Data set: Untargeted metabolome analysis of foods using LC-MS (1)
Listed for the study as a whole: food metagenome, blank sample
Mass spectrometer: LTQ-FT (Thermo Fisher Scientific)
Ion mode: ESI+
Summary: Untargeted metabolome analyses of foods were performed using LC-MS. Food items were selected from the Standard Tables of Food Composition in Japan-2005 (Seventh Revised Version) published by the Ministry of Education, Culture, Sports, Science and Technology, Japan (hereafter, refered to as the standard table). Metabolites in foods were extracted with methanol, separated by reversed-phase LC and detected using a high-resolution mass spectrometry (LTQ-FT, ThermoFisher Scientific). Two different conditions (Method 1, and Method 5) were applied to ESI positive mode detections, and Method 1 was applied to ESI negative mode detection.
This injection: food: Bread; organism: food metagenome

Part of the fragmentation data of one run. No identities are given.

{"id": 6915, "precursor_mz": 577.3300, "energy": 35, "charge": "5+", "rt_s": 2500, "peak_mz": [568.3491, 659.0843, 692.3437, 692.9694, 734.0549, 734.6779, 772.0207, 772.6985, 1927.9036, 1957.4675], "y": [0.211, 0.206, 0.075, 0.353, 0.110, 1.000, 0.083, 0.084, 0.128, 0.070]}

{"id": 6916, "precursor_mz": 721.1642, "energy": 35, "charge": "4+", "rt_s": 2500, "peak_mz": [688.5831, 692.8975, 697.3058, 734.7723, 772.7590, 791.3350, 861.8487, 885.2441, 1158.4414, 1991.3279], "y": [0.470, 0.520, 0.742, 0.687, 1.000, 0.454, 0.880, 0.631, 0.545, 0.579]}

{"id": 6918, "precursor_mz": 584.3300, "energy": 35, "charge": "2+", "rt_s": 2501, "peak_mz": [320.2363, 421.2495, 422.0455, 476.3796, 478.3109, 672.4585, 674.3503, 729.5308, 730.5248, 830.5521], "y": [0.297, 0.351, 0.500, 0.371, 0.335, 0.541, 0.250, 1.000, 0.409, 0.549]}

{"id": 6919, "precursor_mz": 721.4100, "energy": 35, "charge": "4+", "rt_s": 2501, "peak_mz": [613.5746, 692.7071, 697.4327, 709.0877, 772.3845, 773.1845, 861.5779, 885.2910, 927.4924, 1158.0028], "y": [0.505, 0.754, 0.664, 0.541, 0.910, 0.620, 0.814, 1.000, 0.480, 0.662]}

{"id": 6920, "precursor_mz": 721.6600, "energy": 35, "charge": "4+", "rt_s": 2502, "peak_mz": [664.0146, 683.0311, 693.1093, 697.3475, 706.7100, 734.9753, 772.7851, 862.2254, 885.6768, 1157.9839], "y": [0.512, 0.530, 0.632, 0.815, 0.538, 0.483, 1.000, 0.600, 0.547, 0.865]}

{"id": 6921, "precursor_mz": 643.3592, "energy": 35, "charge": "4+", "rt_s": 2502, "peak_mz": [230.1792, 686.2405, 743.7388, 781.4011, 856.5623, 1884.6083, 1908.2010, 1913.7668, 1943.7499, 1997.9476], "y": [0.031, 0.024, 0.110, 1.000, 0.037, 0.023, 0.020, 0.023, 0.066, 0.042]}

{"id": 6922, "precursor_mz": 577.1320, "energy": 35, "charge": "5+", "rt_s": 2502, "peak_mz": [568.4299, 659.1655, 688.2955, 692.8596, 701.5010, 728.7643, 734.2994, 734.9269, 772.2363, 783.4919], "y": [0.413, 0.312, 0.130, 0.522, 0.113, 0.154, 0.816, 1.000, 0.136, 0.119]}

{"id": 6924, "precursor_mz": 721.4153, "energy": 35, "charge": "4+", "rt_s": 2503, "peak_mz": [664.1019, 681.5479, 692.7205, 697.4191, 734.9223, 772.5765, 861.8757, 879.6409, 927.3708, 1157.9569], "y": [0.387, 0.407, 0.478, 0.647, 0.574, 1.000, 0.630, 0.374, 0.381, 0.631]}

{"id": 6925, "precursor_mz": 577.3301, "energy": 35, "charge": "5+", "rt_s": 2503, "peak_mz": [568.4547, 659.1160, 688.4244, 692.7495, 733.8623, 734.7762, 772.4870, 1960.3160, 1970.6422, 1975.1217], "y": [0.193, 0.236, 0.129, 0.421, 0.150, 1.000, 0.107, 0.249, 0.771, 0.109]}

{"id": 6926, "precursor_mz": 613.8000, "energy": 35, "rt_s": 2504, "peak_mz": [545.5286, 583.2498, 586.1537, 592.7840, 595.3379, 596.2844, 599.6448, 602.2508, 602.9122, 604.2294], "y": [0.924, 0.559, 0.420, 0.775, 0.861, 0.707, 0.670, 0.555, 0.576, 1.000]}

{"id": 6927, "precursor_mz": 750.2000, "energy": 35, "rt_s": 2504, "peak_mz": [229.2010, 602.5750, 609.9460, 630.3931, 635.4383, 698.3253, 706.5898, 727.9933, 732.7894, 737.9430], "y": [0.240, 0.388, 1.000, 0.256, 0.439, 0.216, 0.243, 0.357, 0.335, 0.295]}

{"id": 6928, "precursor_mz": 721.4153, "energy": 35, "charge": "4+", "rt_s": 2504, "peak_mz": [692.8168, 697.4108, 703.6652, 705.7988, 708.6359, 772.4421, 861.5220, 927.5180, 1158.0172, 1938.0265], "y": [0.184, 0.218, 0.210, 0.190, 0.252, 0.305, 0.272, 0.168, 0.274, 1.000]}
